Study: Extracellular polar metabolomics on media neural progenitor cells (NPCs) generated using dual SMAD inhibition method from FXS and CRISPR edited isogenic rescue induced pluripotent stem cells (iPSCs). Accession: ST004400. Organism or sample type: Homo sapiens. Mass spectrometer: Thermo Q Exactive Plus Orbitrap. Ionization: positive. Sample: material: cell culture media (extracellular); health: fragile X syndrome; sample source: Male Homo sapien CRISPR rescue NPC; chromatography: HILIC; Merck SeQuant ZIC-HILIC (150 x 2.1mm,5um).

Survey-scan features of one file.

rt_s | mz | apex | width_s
262 | 153.066 | 1.7e5 | 90
262 | 178.098 | 1.1e5 | 87
262 | 402.126 | 8.2e4 | 24
262 | 82.066 | 7.4e4 | 56
262 | 122.096 | 6.2e4 | 22
262 | 270.154 | 6.2e4 | 23
263 | 180.102 | 1.3e5 | 22
263 | 251.069 | 1.0e5 | 14
265 | 141.066 | 2.2e5 | 156
265 | 221.092 | 8.0e4 | 29
265 | 154.050 | 6.2e4 | 23
265 | 136.067 | 6.2e4 | 13
266 | 220.109 | 1.1e5 | 14
266 | 264.081 | 9.6e4 | 19
266 | 177.066 | 7.9e4 | 26
266 | 305.124 | 6.0e4 | 10
266 | 172.133 | 5.1e4 | 9
267 | 184.097 | 3.3e5 | 20
267 | 90.055 | 2.6e5 | 26
267 | 164.092 | 2.3e5 | 66
267 | 160.097 | 1.8e5 | 43
267 | 118.082 | 1.2e5 | 24
267 | 200.092 | 1.0e5 | 76
267 | 134.117 | 9.8e4 | 27
267 | 257.113 | 6.0e4 | 16
267 | 124.052 | 5.1e4 | 11
269 | 143.154 | 3.2e5 | 30
269 | 191.081 | 1.4e5 | 79
269 | 217.118 | 1.3e5 | 33
269 | 258.073 | 1.2e5 | 13
269 | 141.051 | 1.0e5 | 70
269 | 125.038 | 9.4e4 | 63
269 | 281.116 | 6.9e4 | 19
269 | 405.199 | 6.5e4 | 17
269 | 122.077 | 6.0e4 | 20
270 | 190.126 | 1.3e5 | 39
270 | 163.111 | 6.7e4 | 9
270 | 310.114 | 5.5e4 | 10
272 | 154.053 | 1.3e5 | 13
272 | 182.048 | 1.0e5 | 34
